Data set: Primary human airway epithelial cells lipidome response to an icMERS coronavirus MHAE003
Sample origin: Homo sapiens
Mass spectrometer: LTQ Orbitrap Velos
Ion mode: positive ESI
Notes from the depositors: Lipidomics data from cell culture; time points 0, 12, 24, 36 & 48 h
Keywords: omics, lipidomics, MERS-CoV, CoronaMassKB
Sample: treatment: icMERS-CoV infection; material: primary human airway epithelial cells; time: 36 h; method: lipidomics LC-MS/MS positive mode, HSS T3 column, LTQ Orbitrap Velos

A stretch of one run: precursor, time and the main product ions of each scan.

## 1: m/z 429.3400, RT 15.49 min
271.240  314
272.260  277
316.282  27
317.307  45
383.403  423
384.394  999
385.001  55

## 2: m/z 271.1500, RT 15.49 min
93.070  62
121.064  999
133.086  212
147.080  71
165.091  450
177.112  22
183.101  23
209.117  75
227.127  20
271.151  94

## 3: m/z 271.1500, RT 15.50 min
121.159  96
133.154  270
165.201  999
177.212  353
183.174  154
209.256  494
227.254  96
253.320  64

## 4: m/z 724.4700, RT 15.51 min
175.188  42
191.147  85
192.208  28
209.252  29
210.250  21
211.184  24
235.244  311
236.258  170
256.291  28
279.283  161
280.273  84
281.290  20
297.352  22
299.333  31
300.376  38
321.345  157
323.369  92
324.307  61
367.399  50
368.417  38
410.479  24
411.423  44
412.372  48
430.484  26
455.514  21
456.483  23
593.495  88
594.569  263
595.558  63
706.637  999
707.674  278

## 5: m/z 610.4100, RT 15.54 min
355.248  192
592.949  65
593.584  999
594.196  53

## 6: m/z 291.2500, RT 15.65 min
97.101  37
107.070  39
133.086  284
135.080  57
149.059  112
151.096  523
167.070  29
175.111  46
179.070  70
189.091  137
189.127  43
191.106  67
193.086  84
203.106  183
203.142  38
207.101  112
213.091  67
215.143  39
217.122  44
217.158  30
221.117  35
235.131  25
245.190  331
255.174  70
273.184  999
273.216  22

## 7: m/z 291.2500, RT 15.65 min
89.119  166
133.130  219
151.117  999
229.283  214
273.279  557
273.916  51

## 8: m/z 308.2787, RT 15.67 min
116.135  31
124.163  32
137.140  22
139.896  39
154.060  50
155.164  24
156.071  38
166.123  41
168.044  23
192.230  23
224.192  46
225.224  45
241.982  105
252.259  48
263.257  59
280.288  22
281.141  36
290.359  502
291.348  999
292.250  44
299.280  31

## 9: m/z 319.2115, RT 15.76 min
135.111  47
141.097  33
149.091  83
165.153  46
179.140  101
191.244  24
193.173  20
197.206  749
207.154  172
219.244  51
235.287  29
261.296  67
263.146  999
273.327  46
283.337  71
287.338  28
301.279  714
302.331  25

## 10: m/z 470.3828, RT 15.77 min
123.134  29
135.011  45
267.257  25
271.308  346
272.255  25
280.283  26
319.320  43
324.391  24
328.118  31
332.258  31
342.324  24
355.957  34
362.804  26
363.948  28
369.076  36
371.442  27
372.456  26
383.363  998
385.423  118
386.399  41
387.403  32
389.445  108
408.383  53
409.400  27
411.344  32
413.427  33
414.488  36
425.498  729
426.229  37
427.421  49
433.880  38
434.737  83
442.652  27
452.532  497
453.458  999
461.926  143

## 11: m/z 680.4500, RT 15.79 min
103.039  999
104.042  185
105.043  70
121.064  54
133.086  39
147.065  72
147.080  32
148.068  29
165.091  76
166.093  39
210.120  20
233.189  94
234.192  85
235.117  38
235.196  31
277.215  133
278.219  135
279.222  53

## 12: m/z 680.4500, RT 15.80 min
147.085  41
165.137  45
175.134  36
191.158  81
192.097  46
209.161  59
210.179  30
233.267  79
234.285  79
235.179  359
236.185  199
237.170  41
255.222  53
277.299  356
278.306  367
279.235  225
280.228  100
299.251  48
300.265  47
304.311  44
321.270  190
322.327  241
323.303  135
324.238  62
366.380  39
367.302  50
368.355  51
411.369  31
412.355  32
549.411  134
550.438  425
551.458  130
577.591  44
661.586  56
662.618  999
663.594  365

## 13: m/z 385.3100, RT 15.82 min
90.883  120
90.885  124
119.049  200
127.918  150
149.059  182
220.789  154
253.091  134
268.263  999
276.090  130
314.035  183
372.356  158

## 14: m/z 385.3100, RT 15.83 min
129.055  28
147.088  24
149.137  22
175.176  30
176.168  22
227.209  689
228.246  586
229.206  72
256.321  22
262.242  21
265.304  45
269.051  480
270.205  23
272.337  758
273.301  999
274.047  79
275.279  31
303.374  24
318.127  40
322.386  31
327.337  30
334.839  21
337.406  44
338.688  51
343.381  33
368.455  159
369.095  35

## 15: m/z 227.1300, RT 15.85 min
121.155  88
133.174  366
139.107  87
147.118  40
163.213  39
165.126  999
165.806  105
209.172  386
210.022  62

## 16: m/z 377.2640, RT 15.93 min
295.368  21
345.340  999
346.221  34
359.403  121

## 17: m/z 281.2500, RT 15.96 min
83.115  218
121.123  206
139.150  318
141.121  375
161.101  235
163.203  336
165.208  533
167.215  294
169.162  495
179.177  603
180.177  342
181.205  783
182.233  312
197.226  476
207.205  920
221.274  483
225.287  999
238.302  327
253.310  289
264.297  911

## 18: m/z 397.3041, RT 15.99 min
135.137  79
149.188  70
177.122  25
197.172  20
207.257  207
208.218  333
209.046  26
213.243  26
221.224  27
223.187  26
227.282  23
234.261  28
249.273  21
251.315  22
252.833  28
255.241  63
271.321  37
279.245  31
281.330  21
309.275  64
323.392  65
335.356  41
337.337  386
338.353  52
341.424  34
351.320  80
353.379  36
355.317  37
356.777  33
362.248  42
365.337  164
366.385  20
369.430  42
378.677  79
379.411  999
380.385  81

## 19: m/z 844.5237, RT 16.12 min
227.252  999
227.875  143
235.258  26
271.279  23
359.439  26
487.491  64
531.559  48
575.428  26
659.832  220
745.189  21
826.863  45
827.833  471

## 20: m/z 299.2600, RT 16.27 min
135.172  350
154.079  658
191.937  254
209.105  394
230.954  999
263.171  719
269.241  298

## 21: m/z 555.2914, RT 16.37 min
199.053  102
423.231  30
427.507  20
435.400  26
439.747  23
442.409  72
443.462  32
450.458  20
455.207  27
457.522  37
463.419  59
470.535  42
479.478  52
481.432  35
482.776  51
488.505  146
492.405  45
494.698  21
495.509  77
496.357  23
497.508  93
499.297  75
504.083  21
509.583  268
510.583  137
511.609  24
519.561  24
520.632  32
522.950  29
523.668  45
525.442  21
537.437  999
538.473  125
546.098  67
546.898  69

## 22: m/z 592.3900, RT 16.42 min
103.039  999
104.042  228
105.043  103
112.914  21
121.064  103
122.069  37
147.064  33
147.080  55
148.083  30
165.090  49
184.141  21
184.893  24
233.189  74
234.193  72
235.197  43
271.051  21
277.215  53
278.219  93
279.222  76
291.695  23
321.895  21
456.140  21
562.960  21

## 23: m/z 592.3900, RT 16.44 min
147.163  56
165.162  97
166.152  52
191.142  93
192.176  55
193.199  36
209.190  126
210.192  90
211.184  57
233.292  49
235.232  331
236.213  213
237.201  84
253.251  49
254.243  36
277.332  229
278.346  319
279.303  265
280.310  142
297.200  38
298.300  57
299.304  42
321.383  184
322.360  281
323.347  158
324.358  39
367.365  48
386.348  34
410.463  44
461.397  313
462.402  999
463.394  615
464.055  36
573.774  78
574.570  792
575.559  754

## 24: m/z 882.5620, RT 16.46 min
216.172  102
298.278  245
302.279  47
367.419  26
385.387  357
416.352  39
467.495  343
499.454  367
581.568  773
585.592  198
668.653  295
699.615  427
731.697  122
750.758  999
751.641  23
821.851  44
864.786  48
865.803  104

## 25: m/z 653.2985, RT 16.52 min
541.344  204
579.410  92
597.398  999
598.036  59
635.537  29

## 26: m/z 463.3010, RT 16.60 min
283.338  26
362.367  24
370.878  273
403.458  39
405.400  999
417.501  42
419.511  21
431.337  39
444.472  81
445.497  362
446.301  222
454.842  106

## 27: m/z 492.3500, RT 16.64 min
363.378  188
364.367  62
379.413  39
380.390  30
405.346  999
406.058  47
474.409  129
475.356  52
483.811  83

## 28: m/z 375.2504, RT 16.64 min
190.110  28
207.136  106
234.123  42
255.231  200
256.235  70
259.143  43
274.167  42
291.193  999
318.180  86
332.233  41
375.250  225

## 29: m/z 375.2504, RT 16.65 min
217.164  37
232.202  31
255.316  318
256.310  92
259.211  335
274.253  719
275.212  41
290.299  37
291.298  999
292.264  91
301.349  24
317.312  150
318.293  200
319.233  26
330.394  30
331.356  78
333.391  21
357.292  78
358.348  23

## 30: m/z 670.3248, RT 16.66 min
305.371  31
365.442  33
371.442  34
496.545  32
518.320  26
525.559  29
546.621  32
550.974  41
557.743  74
558.585  41
568.828  45
571.735  74
572.693  40
585.365  99
594.543  27
597.458  37
606.371  29
607.480  999
609.332  45
610.593  59
612.756  29
613.559  33
614.568  60
617.523  42
624.381  74
625.515  87
635.503  433
636.548  33
638.617  38
640.399  33
651.969  39
652.764  331
653.538  693
654.503  68
658.979  115
661.942  246

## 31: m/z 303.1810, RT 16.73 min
109.132  27
152.019  28
177.115  63
181.205  80
189.215  42
191.019  162
201.214  118
202.084  21
205.235  52
219.175  502
220.168  222
227.272  50
229.248  85
231.289  35
233.197  117
247.085  566
257.306  231
260.229  23
261.246  66
275.327  60
285.306  999
286.145  80

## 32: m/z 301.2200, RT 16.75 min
123.117  140
137.156  149
140.042  821
141.118  165
149.155  893
153.199  133
161.160  320
163.195  258
199.151  105
201.188  999
201.792  188
203.225  461
213.969  68
217.224  840
217.896  60
227.253  346
231.181  147
243.292  641
244.044  112
245.211  647
264.277  601
284.265  214
291.979  186

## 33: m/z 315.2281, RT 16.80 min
132.143  75
135.911  62
140.172  136
149.166  316
157.146  50
169.022  76
174.030  56
175.172  59
190.872  46
193.220  65
195.213  500
203.094  101
207.198  56
215.264  130
243.282  59
245.278  999
245.942  162
254.722  74
258.222  101
283.349  137
299.267  186
301.344  117

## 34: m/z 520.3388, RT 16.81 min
184.175  951
405.396  412
457.443  32
502.528  999
503.471  80
504.124  21
512.174  25

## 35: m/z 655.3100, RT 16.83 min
541.394  21
542.419  76
543.403  122
580.509  35
581.538  28
597.543  50
598.508  417
599.469  999
600.394  31
637.556  35

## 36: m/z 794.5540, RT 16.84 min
121.064  41
131.070  30
133.085  66
147.080  52
149.096  20
165.090  45
233.189  137
259.205  30
277.215  220
563.368  682
581.379  77
629.417  54
647.426  999
665.436  174

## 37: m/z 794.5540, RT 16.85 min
643.669  192
647.678  999
648.674  31
701.752  23
749.718  40
777.782  191

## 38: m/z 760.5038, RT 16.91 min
103.039  443
147.065  34
184.073  339
227.200  999

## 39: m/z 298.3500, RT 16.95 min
179.070  999
179.870  306
199.235  483
209.234  301
221.237  332
264.267  974
267.161  306
271.233  960

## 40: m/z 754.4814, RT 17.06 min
302.299  36
371.380  261
385.461  323
453.481  999
454.422  27
614.690  41
653.465  49
654.623  399
655.667  22
669.605  24
691.513  22
694.571  23
695.801  60
707.789  145
722.720  31
736.785  59
737.833  38
746.327  21
